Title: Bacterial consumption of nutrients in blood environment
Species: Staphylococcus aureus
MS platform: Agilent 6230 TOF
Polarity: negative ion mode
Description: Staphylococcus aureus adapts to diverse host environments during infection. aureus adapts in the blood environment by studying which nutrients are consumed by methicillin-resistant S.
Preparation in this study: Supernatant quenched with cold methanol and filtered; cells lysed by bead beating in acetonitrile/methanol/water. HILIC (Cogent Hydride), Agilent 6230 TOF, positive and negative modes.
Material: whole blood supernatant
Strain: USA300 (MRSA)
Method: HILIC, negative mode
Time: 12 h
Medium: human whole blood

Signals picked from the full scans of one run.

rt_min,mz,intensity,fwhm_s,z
10.48,497.303,6.1e3,37,-
10.48,340.864,5.8e3,54,-
10.50,331.082,9.6e3,41,-
10.50,174.959,7.0e3,22,-
10.50,940.681,6.4e3,25,-
10.50,712.756,6.1e3,89,-
10.51,264.108,1.0e4,22,-
10.51,188.915,5.8e3,120,-
10.53,266.935,1.3e4,124,-
10.53,560.803,6.3e3,124,-
10.55,262.909,7.9e3,58,-
10.55,780.739,5.8e3,73,-
10.56,186.917,1.4e4,130,-
10.60,302.999,1.4e4,62,-
10.60,495.303,1.2e4,85,-
10.60,250.128,1.1e4,40,-
10.61,90.129,1.1e4,8,-
10.61,208.973,8.1e3,19,-
10.61,326.186,6.4e3,89,-
10.65,406.855,1.1e4,112,-
10.65,626.791,1.0e4,132,-
10.65,846.729,7.0e3,222,-
10.65,602.784,6.4e3,90,-
10.70,256.902,6.4e3,48,-
10.71,213.939,2.3e4,93,-
10.71,408.854,6.6e3,93,-
10.73,196.025,6.1e3,44,-
10.73,262.911,6.0e3,34,-
10.75,145.969,1.9e4,15,-
10.75,696.774,6.1e3,45,-
10.76,366.138,1.5e4,25,-
10.76,206.961,8.0e3,52,-
10.78,302.099,2.0e4,11,1
10.78,256.953,7.5e3,53,-
10.78,370.089,7.4e3,10,-
10.80,239.017,2.1e4,11,-
10.80,223.046,1.4e4,27,-
10.80,250.966,7.1e3,13,-
10.81,90.137,1.2e4,13,-
10.81,298.151,1.1e4,31,-
10.81,261.000,8.1e3,11,-
10.81,328.986,6.3e3,11,-
10.81,344.969,5.9e3,7,-
10.83,580.312,1.3e4,9,1
10.83,253.093,1.1e4,21,-
10.83,226.050,8.5e3,26,-
10.83,242.021,6.6e3,32,-
10.83,300.068,6.0e3,15,-
10.85,480.133,7.6e3,20,-
10.86,321.081,3.0e4,19,1
10.86,286.031,9.0e3,8,-
10.86,211.970,7.1e3,6,-
10.86,270.066,6.9e3,9,-
10.86,141.985,6.5e3,26,-
10.86,696.782,6.0e3,40,-
10.88,250.130,7.9e3,17,-
10.88,207.087,6.3e3,11,-
10.90,172.948,8.4e3,11,-
10.90,334.926,6.2e3,32,-
10.91,914.714,5.8e3,48,-
10.93,542.830,1.0e4,81,-
10.93,351.089,8.6e3,19,-
10.93,312.169,7.2e3,14,-
10.96,600.791,6.0e3,38,-
11.00,220.943,1.2e4,12,-
11.00,762.765,9.1e3,81,-
11.00,234.100,7.5e3,9,-
11.00,164.955,5.9e3,37,-
11.01,223.042,1.2e4,10,-
11.01,223.076,1.1e4,6,-
11.01,792.834,6.1e3,10,-
11.01,153.976,5.9e3,19,-
11.03,544.830,6.1e3,94,-
11.05,296.099,1.9e4,26,-
11.05,269.087,1.8e4,16,-
11.05,265.940,1.0e4,75,-
11.05,333.935,5.9e3,6,-
11.05,331.004,5.8e3,10,-
11.06,90.128,1.3e4,8,-
11.06,312.172,6.5e3,14,-
11.08,694.778,9.2e3,238,-
11.10,688.829,1.2e4,67,-
11.10,628.793,6.6e3,95,-
11.10,286.070,5.8e3,13,-
11.11,397.080,1.4e4,9,-
11.11,756.814,9.4e3,59,-
11.11,160.953,6.5e3,36,-
11.11,830.749,6.3e3,74,-
11.13,113.617,7.7e3,6,-
11.15,458.868,1.3e4,57,-
11.15,678.803,1.1e4,54,-
11.15,460.869,6.1e3,53,-
11.15,764.765,6.0e3,61,-
11.15,476.842,5.9e3,118,-
11.16,264.147,3.3e4,10,-
11.16,291.166,3.1e4,9,1
11.18,178.841,1.6e4,105,-
11.18,266.144,1.3e4,9,-
11.18,303.000,9.6e3,30,-
11.18,840.775,7.3e3,47,-
11.18,357.138,6.2e3,12,-
11.20,604.869,1.4e4,50,-
11.20,132.950,7.9e3,65,-
11.20,814.773,6.3e3,55,-
11.21,610.817,1.1e4,67,-
11.21,746.789,8.5e3,61,-
11.21,164.954,7.0e3,22,-
11.21,612.816,6.9e3,68,-
11.21,596.841,6.0e3,39,-
11.21,217.936,6.0e3,31,-
11.23,322.893,1.2e4,90,-
11.23,730.814,7.2e3,41,-
11.23,251.095,6.6e3,18,-
11.23,333.931,5.9e3,28,-
11.23,300.068,5.8e3,7,-
11.25,762.328,7.2e3,6,-
11.25,324.892,6.5e3,63,-
11.26,474.843,1.0e4,169,-
11.28,254.905,1.3e4,108,-
11.28,284.004,6.9e3,26,-
11.30,220.945,1.5e4,13,-
11.30,748.314,1.2e4,8,1
11.30,176.842,1.1e4,87,-
11.30,647.270,9.3e3,7,1
11.31,378.103,2.7e4,11,-
11.31,468.895,2.5e4,68,-
11.31,339.215,1.1e4,8,-
11.31,265.942,1.0e4,40,-
11.31,310.115,8.7e3,9,-
11.31,296.975,7.6e3,11,-
11.31,256.902,6.2e3,33,-
11.33,181.976,2.7e4,86,-
11.33,536.883,2.3e4,64,-
11.33,732.318,6.5e3,8,-
11.33,300.072,6.2e3,8,-
11.35,274.947,1.1e4,38,-
11.35,262.912,6.7e3,24,-
11.36,672.853,9.8e3,53,-
11.38,728.331,3.0e4,7,1
11.38,682.327,1.3e4,8,1
11.40,250.127,8.1e3,9,-
11.40,188.968,7.2e3,85,-
11.41,252.044,6.5e3,8,-
11.43,268.053,2.9e4,13,-
11.43,223.045,2.5e4,35,-
11.43,262.089,2.0e4,18,1
11.43,155.060,1.4e4,9,-
11.43,194.100,7.9e3,6,-
11.45,268.054,2.6e4,8,-
11.45,239.039,2.0e4,5,-
11.45,775.325,1.2e4,8,1
11.45,1021.643,1.0e4,8,-
11.45,281.022,8.0e3,12,-
11.45,212.015,7.4e3,7,-
11.45,358.027,6.9e3,7,-
11.46,86.986,3.2e4,88,-
11.46,279.076,1.5e4,24,-
11.46,375.138,6.0e3,6,-
11.48,198.955,8.2e3,14,-
11.50,326.186,7.4e3,62,-
11.51,213.945,1.7e4,5,-
11.53,339.214,1.2e4,10,-
11.53,662.828,8.8e3,52,-
11.53,588.889,8.1e3,32,-
11.53,510.880,6.2e3,53,-
11.55,452.921,1.8e4,51,-
11.55,594.842,1.2e4,53,-
11.55,526.855,1.1e4,52,-
11.55,578.867,8.3e3,40,-
11.56,199.069,1.6e4,8,-
11.56,289.056,6.6e3,14,-
11.58,198.959,9.3e3,20,-
11.58,164.952,6.4e3,14,-
11.60,306.919,1.5e4,53,-
11.60,182.986,1.2e4,91,-
11.60,442.894,9.4e3,51,-
11.60,270.053,7.3e3,31,-
11.60,178.943,7.1e3,41,-
11.60,284.012,6.8e3,14,-
11.61,213.942,2.1e4,6,-
11.61,390.880,1.2e4,69,-
11.61,374.906,9.9e3,43,-
11.63,104.953,2.7e4,79,-
11.63,308.918,6.9e3,39,-
11.63,792.852,6.6e3,35,-
11.65,286.027,2.1e4,35,-
11.65,326.187,7.8e3,13,-
11.65,333.934,6.1e3,11,-
11.66,194.974,2.4e4,60,-
11.66,238.931,1.9e4,59,-
11.66,343.000,8.2e3,5,-
11.66,344.990,6.1e3,6,-
11.68,421.144,2.0e4,7,-
11.68,220.953,1.8e4,19,-
11.68,255.961,1.5e4,19,-
11.68,111.868,1.3e4,15,-
11.68,365.036,1.1e4,12,-
11.68,296.974,1.0e4,25,-
11.68,273.951,1.0e4,10,-
11.68,224.994,9.5e3,11,-
11.68,280.921,8.4e3,9,-
11.68,152.995,6.7e3,17,-
11.68,968.995,6.0e3,8,-
11.70,283.008,2.5e4,26,-
11.70,349.060,1.9e4,8,-
11.70,417.047,1.6e4,8,-
11.70,375.138,1.4e4,7,-
11.70,295.043,1.1e4,7,-
11.70,248.039,9.6e3,111,-
11.70,1037.999,9.0e3,56,-
11.70,443.131,8.3e3,9,-
11.70,235.034,7.4e3,19,-
11.70,224.948,7.2e3,11,-
11.70,621.004,6.3e3,8,-
11.70,704.965,6.0e3,6,-
11.71,145.096,3.2e4,7,-
11.71,297.045,2.8e4,7,-
11.71,145.044,2.7e4,7,-
11.71,256.955,2.3e4,24,-
11.71,286.951,2.0e4,21,-
11.71,156.962,1.9e4,21,-
11.71,203.054,1.7e4,8,-
11.71,339.219,1.5e4,20,-
11.71,89.024,1.3e4,35,-
11.71,160.954,1.2e4,26,-
11.71,501.007,1.2e4,8,-
11.71,188.968,1.1e4,18,-
11.71,191.102,1.1e4,8,-
11.71,288.948,1.1e4,17,-
11.71,568.997,1.0e4,8,-
11.71,449.156,9.5e3,6,-
11.71,433.021,9.5e3,8,-
11.71,636.982,9.3e3,7,-
11.71,222.956,9.1e3,12,-
11.71,241.085,9.1e3,11,-
11.71,334.931,8.7e3,24,-
11.71,553.020,8.3e3,8,-
11.71,219.961,8.1e3,4,-
11.71,205.964,7.1e3,6,-
11.71,584.972,6.9e3,7,-
11.71,251.100,6.6e3,6,-
11.71,652.955,6.5e3,8,-
11.71,490.982,6.1e3,6,-
11.73,318.116,2.3e4,33,-
11.73,159.064,1.4e4,10,-
11.73,250.129,1.0e4,18,-
11.73,485.032,8.5e3,7,-
11.75,274.949,2.7e4,18,-
11.75,143.981,2.2e4,41,-
11.75,220.956,1.8e4,8,-
11.75,172.947,1.7e4,45,-
11.75,297.150,1.6e4,149,-
11.75,157.008,1.1e4,47,-
11.75,192.975,9.2e3,16,-
11.75,241.088,9.1e3,9,-
11.75,340.064,6.2e3,6,-
11.75,168.076,6.1e3,6,-
11.75,459.214,6.0e3,27,-
11.76,237.087,2.6e4,26,-
11.76,96.969,2.1e4,88,-
11.76,213.948,2.0e4,8,-
11.76,203.966,1.2e4,16,-
11.76,176.947,1.2e4,18,-
11.76,226.047,1.1e4,37,-
11.76,178.945,9.6e3,10,-
11.76,192.973,9.2e3,15,-
11.76,192.938,9.2e3,22,-
11.76,197.022,8.0e3,7,-
11.76,251.097,6.6e3,25,-
11.76,304.053,6.2e3,6,-
11.76,99.971,6.0e3,34,-
11.76,111.002,5.9e3,7,-
11.78,325.183,3.2e4,145,-
11.78,124.990,1.7e4,63,-
11.78,274.175,1.3e4,7,-
11.78,141.985,1.2e4,31,-
11.78,224.997,1.0e4,14,-
11.78,187.972,8.2e3,21,-
11.78,517.256,7.5e3,161,-
11.78,92.928,7.2e3,41,-
11.80,135.970,2.7e4,176,-
11.80,549.079,1.2e4,27,-
11.80,240.093,9.4e3,16,-
11.80,394.891,8.7e3,35,-
11.80,63.986,7.6e3,57,-
11.81,136.863,2.2e4,16,-
11.81,264.147,1.8e4,7,-
11.81,362.941,1.4e4,6,-
11.81,291.166,1.3e4,8,-
11.81,189.931,8.2e3,6,-
11.81,493.017,7.7e3,5,-
11.81,514.893,6.9e3,22,-
11.81,327.066,6.4e3,9,-
11.81,605.142,6.4e3,35,-
11.83,190.928,2.7e4,8,-
11.83,103.976,2.6e4,18,-
11.83,153.973,2.3e4,29,-
11.83,134.948,1.7e4,13,-
11.83,150.947,8.2e3,16,-
11.83,238.937,7.6e3,7,-
11.83,300.918,7.4e3,20,-
11.83,266.145,6.3e3,8,-
11.85,160.975,2.7e4,16,-
11.85,172.940,2.5e4,16,-
11.85,272.957,2.4e4,12,-
11.85,294.951,1.9e4,16,-
11.85,121.943,1.2e4,22,-
11.85,340.942,7.6e3,14,-
11.85,522.322,6.8e3,32,-
11.86,180.895,2.4e4,15,-
11.86,1037.987,6.0e3,9,-
11.88,495.303,1.8e4,21,-
11.88,126.880,1.6e4,16,-
11.88,424.907,1.2e4,10,1
11.88,128.877,1.1e4,17,-
11.88,182.893,8.6e3,10,-
11.88,330.923,7.5e3,20,-
11.88,470.902,6.0e3,5,1
11.90,164.835,2.4e4,18,-
11.90,718.303,1.3e4,11,1
11.91,554.860,9.7e3,61,-
11.91,326.911,9.0e3,62,-
11.91,460.880,8.5e3,19,-
11.93,356.921,2.2e4,79,1
11.93,658.817,6.6e3,17,-
11.93,576.845,6.2e3,12,-
11.95,1021.600,1.1e4,8,-
11.95,424.902,8.9e3,11,-
11.95,278.912,8.1e3,9,-
11.95,456.864,7.8e3,69,-
11.95,497.302,7.8e3,24,-
11.95,628.808,6.1e3,56,-
11.96,570.844,1.5e4,57,-
11.96,638.827,9.0e3,20,-
11.96,508.868,8.4e3,32,-
11.98,524.848,6.8e3,24,-
12.00,586.823,9.1e3,68,-
12.00,654.804,7.8e3,19,-
12.00,736.769,6.0e3,7,-
12.00,690.785,5.9e3,36,-
12.00,243.950,5.8e3,12,-
12.01,191.944,8.1e3,38,-
12.01,492.853,6.7e3,8,-
12.03,216.950,8.9e3,19,-
12.03,518.837,8.8e3,30,-
12.03,320.892,7.1e3,16,-
12.03,482.871,5.8e3,21,-
12.05,178.968,1.6e4,7,-
12.05,476.858,1.3e4,69,-
12.05,294.885,1.1e4,67,-
12.05,544.844,1.0e4,68,-
12.05,528.864,8.1e3,21,-
12.05,648.798,7.6e3,66,-
12.05,169.873,6.8e3,19,-
12.05,622.817,5.9e3,8,-
12.05,110.987,5.8e3,9,-
12.06,440.886,1.7e4,71,-
12.06,318.917,7.0e3,12,-
12.06,394.895,6.8e3,9,-
12.06,716.782,6.5e3,59,-
12.06,218.957,6.3e3,12,-
12.08,182.027,7.6e3,13,-
12.08,736.778,6.5e3,13,-
12.08,254.937,6.5e3,10,-
12.10,256.946,2.4e4,11,-
12.10,606.817,1.5e4,50,-
12.10,674.801,1.0e4,63,-
12.10,388.880,1.0e4,44,-
12.10,300.923,7.7e3,17,-
12.10,496.306,6.9e3,27,-
12.10,250.955,6.0e3,9,-
12.10,959.993,5.8e3,109,-
12.11,306.932,1.1e4,9,-
12.11,332.919,8.0e3,19,-
12.11,700.799,7.6e3,64,-
12.11,298.936,6.2e3,13,-
12.11,742.782,5.8e3,57,-
12.15,258.931,1.5e4,14,-
12.15,1021.603,1.1e4,16,-
12.15,252.902,7.5e3,6,-
12.16,188.893,2.9e4,16,-
12.16,190.892,2.5e4,10,-
12.16,248.849,2.4e4,17,-
12.16,250.846,1.7e4,19,-
12.16,192.888,1.7e4,17,-
12.16,197.852,1.2e4,6,-
12.16,132.919,1.1e4,10,-
12.16,262.934,1.0e4,39,-
12.16,186.855,9.8e3,22,-
12.16,198.924,9.3e3,14,-
12.16,146.904,9.0e3,9,-
12.16,324.759,7.0e3,8,-
12.18,140.866,2.1e4,22,-
12.18,246.852,2.0e4,18,-
12.18,195.855,9.3e3,11,-
12.18,200.918,7.3e3,22,-
12.18,326.754,6.9e3,8,-
12.20,392.893,1.2e4,27,-
12.20,402.912,1.0e4,52,-
12.20,386.895,6.4e3,10,-
